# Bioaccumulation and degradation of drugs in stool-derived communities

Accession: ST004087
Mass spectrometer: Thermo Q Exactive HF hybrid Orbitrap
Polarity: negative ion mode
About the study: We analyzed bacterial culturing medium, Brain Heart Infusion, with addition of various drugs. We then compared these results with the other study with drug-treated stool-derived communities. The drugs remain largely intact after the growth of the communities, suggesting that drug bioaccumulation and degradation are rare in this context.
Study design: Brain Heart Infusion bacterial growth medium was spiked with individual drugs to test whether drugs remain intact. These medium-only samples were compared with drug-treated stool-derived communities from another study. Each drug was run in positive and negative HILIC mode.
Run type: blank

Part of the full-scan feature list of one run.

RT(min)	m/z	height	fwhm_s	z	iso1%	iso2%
1.27	252.9941	4.2e4	3	-	-	-
1.27	136.0397	4.1e4	28	-	-	-
1.27	295.0205	3.9e4	6	-	-	-
1.27	172.0974	3.3e4	26	-	-	-
1.27	421.0121	3.2e4	1	-	-	-
1.27	329.0431	2.8e4	5	-	-	-
1.27	201.8017	2.7e4	5	-	-	-
1.27	218.0243	2.6e4	5	-	-	-
1.28	145.0135	8.9e4	18	-	-	-
1.28	417.0185	3.3e4	6	-	-	-
1.28	121.0099	3.3e4	4	-	-	-
1.28	397.0129	3.2e4	3	-	-	-
1.28	399.0462	3.0e4	3	-	-	-
1.28	196.0222	2.9e4	4	-	-	-
1.28	156.0296	2.8e4	3	-	-	-
1.28	261.0177	3.4e4	12	-	-	-
1.28	192.9325	2.6e4	2	-	-	-
1.28	90.0089	2.4e4	2	-	-	-
1.29	317.0232	5.2e4	47	-	-	-
1.29	325.0305	3.5e4	10	-	-	-
1.29	163.0206	3.0e4	5	-	-	-
1.29	61.9964	3.0e4	6	-	-	-
1.29	180.0272	2.9e4	4	-	-	-
1.29	114.0552	2.8e4	2	-	-	-
1.29	151.0394	2.4e4	2	-	-	-
1.29	217.0715	5.6e4	24	-	-	-
1.29	345.0179	3.6e4	6	-	-	-
1.29	161.8419	3.4e4	13	-	-	-
1.29	184.0853	3.1e4	5	-	-	-
1.29	171.1021	3.0e4	3	-	-	-
1.29	127.0142	2.6e4	4	-	-	-
1.29	195.0071	2.5e4	3	-	-	-
1.29	411.0285	2.4e4	7	-	-	-
1.29	479.0344	2.4e4	2	-	-	-
1.29	124.9542	4.2e4	4	-	-	-
1.29	114.9333	4.2e4	24	-	-	-
1.29	269.0227	3.7e4	1	-	-	-
1.29	368.9995	3.3e4	9	-	-	-
1.29	391.0022	3.0e4	2	-	-	-
1.29	449.0434	3.0e4	8	-	-	-
1.29	461.0438	3.0e4	4	-	-	-
1.29	327.0270	2.9e4	5	-	-	-
1.29	148.9181	2.7e4	4	-	-	-
1.29	316.8746	2.4e4	3	-	-	-
1.30	101.9329	1.1e5	40	-	-	-
1.30	381.0362	3.5e4	5	-	-	-
1.30	82.0402	3.4e4	3	-	-	-
1.30	153.8680	3.4e4	6	-	-	-
1.30	242.9071	3.3e4	8	-	-	-
1.30	185.0026	3.1e4	6	-	-	-
1.30	150.0013	3.1e4	5	-	-	-
1.30	187.9284	2.8e4	4	-	-	-
1.30	118.9237	2.5e4	10	-	-	-
1.30	347.0159	3.7e4	15	-	-	-
1.30	164.0348	3.2e4	3	-	-	-
1.30	215.0561	2.7e4	2	-	-	-
1.30	433.0481	2.6e4	2	-	-	-
1.31	157.0500	9.3e4	10	-	-	-
1.31	103.9194	3.1e4	9	-	-	-
1.31	395.0154	2.8e4	4	-	-	-
1.31	225.0157	2.4e4	2	-	-	-
1.32	90.9876	6.0e4	4	-	-	-
1.32	94.9242	4.7e4	26	-	-	-
1.32	140.9962	2.9e4	3	-	-	-
1.32	78.9180	2.3e4	2	-	-	-
1.32	131.0118	2.3e4	2	-	-	-
1.32	317.8304	1.0e5	35	-	-	-
1.32	199.0019	3.7e4	2	-	-	-
1.32	153.0551	3.6e4	5	-	-	-
1.32	277.0114	3.6e4	6	-	-	-
1.32	192.9925	3.6e4	3	-	-	-
1.32	256.8221	3.3e4	10	-	-	-
1.32	359.0165	2.8e4	1	-	-	-
1.32	469.0306	2.3e4	2	-	-	-
1.32	126.0189	2.1e4	2	-	-	-
1.33	343.0214	4.6e4	38	-	-	-
1.33	203.0558	4.3e4	21	-	-	-
1.33	251.0593	3.2e4	15	-	-	-
1.33	241.9107	3.0e4	3	-	-	-
1.33	235.9085	3.0e4	10	-	-	-
1.33	201.0177	2.6e4	2	-	-	-
1.33	117.9183	3.7e4	15	-	-	-
1.33	122.9748	3.4e4	5	-	-	-
1.33	389.0254	3.0e4	3	-	-	-
1.33	80.9160	2.8e4	3	-	-	-
1.33	98.9060	2.6e4	8	-	-	-
1.33	68.9844	2.5e4	5	-	-	-
1.34	150.0554	5.8e4	7	-	-	-
1.34	375.8449	4.5e4	15	-	-	-
1.34	275.9061	2.9e4	6	-	-	-
1.34	92.9271	6.2e4	27	-	-	-
1.34	129.9750	4.0e4	29	-	-	-
1.34	119.0162	3.2e4	6	-	-	-
1.34	327.0269	3.0e4	6	-	-	-
1.34	429.0198	2.6e4	5	-	-	-
1.35	223.9084	4.6e4	27	-	-	-
1.35	130.9566	4.2e4	24	-	-	-
1.35	168.9914	3.4e4	7	-	-	-
1.35	118.9261	2.2e4	4	-	-	-
1.36	213.8795	9.9e4	29	-	-	-
